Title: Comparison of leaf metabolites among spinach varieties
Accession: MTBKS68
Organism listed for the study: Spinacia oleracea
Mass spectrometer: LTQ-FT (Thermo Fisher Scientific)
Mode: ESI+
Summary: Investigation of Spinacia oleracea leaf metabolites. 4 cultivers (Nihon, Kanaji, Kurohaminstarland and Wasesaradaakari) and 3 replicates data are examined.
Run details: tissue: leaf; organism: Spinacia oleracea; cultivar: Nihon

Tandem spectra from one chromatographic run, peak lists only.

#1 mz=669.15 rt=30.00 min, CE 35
230.05 6
241.17 4
269.13 11
304.96 4
314.09 3
323.07 16
331.09 4
347.06 100

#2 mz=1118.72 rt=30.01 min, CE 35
508.72 65
794.53 77
795.55 20
897.23 100
904.44 58
1081.69 35

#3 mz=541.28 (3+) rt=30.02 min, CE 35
491.39 11
509.58 10
679.98 7
736.55 100
737.37 3

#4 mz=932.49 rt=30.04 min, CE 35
391.22 9
553.21 8
583.53 13
653.20 13
658.57 10
688.25 7
703.02 25
706.93 6
749.20 7
757.89 28
766.53 25
767.66 6
768.40 6
789.22 9
799.66 27
827.80 16
860.74 10
865.36 26
866.19 9
898.75 100
899.88 25
907.36 7

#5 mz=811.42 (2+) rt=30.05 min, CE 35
666.23 15
680.19 49
680.94 18
723.17 14
736.76 100
737.47 29
788.35 18
789.09 4
793.58 9
794.39 4
995.59 4
1065.47 4
1066.43 7
1164.51 7
1165.46 18
1166.61 4
1221.61 4
1222.51 7
1223.53 3

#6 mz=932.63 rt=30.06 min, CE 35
470.15 7
511.96 6
554.53 17
646.69 13
656.23 6
704.63 10
714.72 11
771.72 7
799.79 16
812.80 7
814.41 6
837.60 25
852.23 6
861.15 12
866.45 14
875.37 12
880.31 13
884.81 7
893.63 6
896.82 10
898.85 100
900.29 10

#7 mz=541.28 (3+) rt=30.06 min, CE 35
491.29 15
497.72 6
509.60 9
525.62 3
679.79 5
736.48 100

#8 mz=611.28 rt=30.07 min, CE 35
195.04 15
196.18 11
236.11 9
237.21 4
365.16 5
366.21 11
367.23 11
368.18 6
369.18 8
370.15 6
397.21 40
398.24 79
399.32 83
436.10 4
437.12 12
438.21 14
448.28 33
449.27 76
450.28 100
578.22 10
579.28 38
593.11 6

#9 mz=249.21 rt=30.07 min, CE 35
86.31 8
101.02 6
115.12 25
117.25 7
118.33 4
173.12 100
174.42 4
175.24 11
189.10 16
202.98 7
219.14 4
221.12 4
231.12 13

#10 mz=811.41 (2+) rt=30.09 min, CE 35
666.08 18
666.94 4
680.17 53
680.98 11
722.67 13
723.49 4
727.68 3
736.69 100
737.44 23
787.90 8
788.55 16
793.18 5
793.89 7
801.71 4
995.50 3
1065.45 5
1066.42 7
1164.50 13
1165.52 17
1166.62 5
1221.55 5
1222.51 7

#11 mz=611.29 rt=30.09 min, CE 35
195.13 16
196.15 9
236.22 8
237.19 5
365.26 6
366.27 12
367.19 11
368.18 8
369.25 9
370.24 9
397.20 39
398.23 83
399.31 92
436.09 10
437.09 13
438.23 14
448.25 29
449.25 100
450.21 97
578.24 8
579.25 47
593.28 5

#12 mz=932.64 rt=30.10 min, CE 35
737.73 9
747.63 11
766.53 33
771.27 10
799.87 52
855.39 26
861.14 65
861.96 12
866.20 25
880.05 14
885.19 9
898.75 100
899.64 12
915.55 13
917.68 30
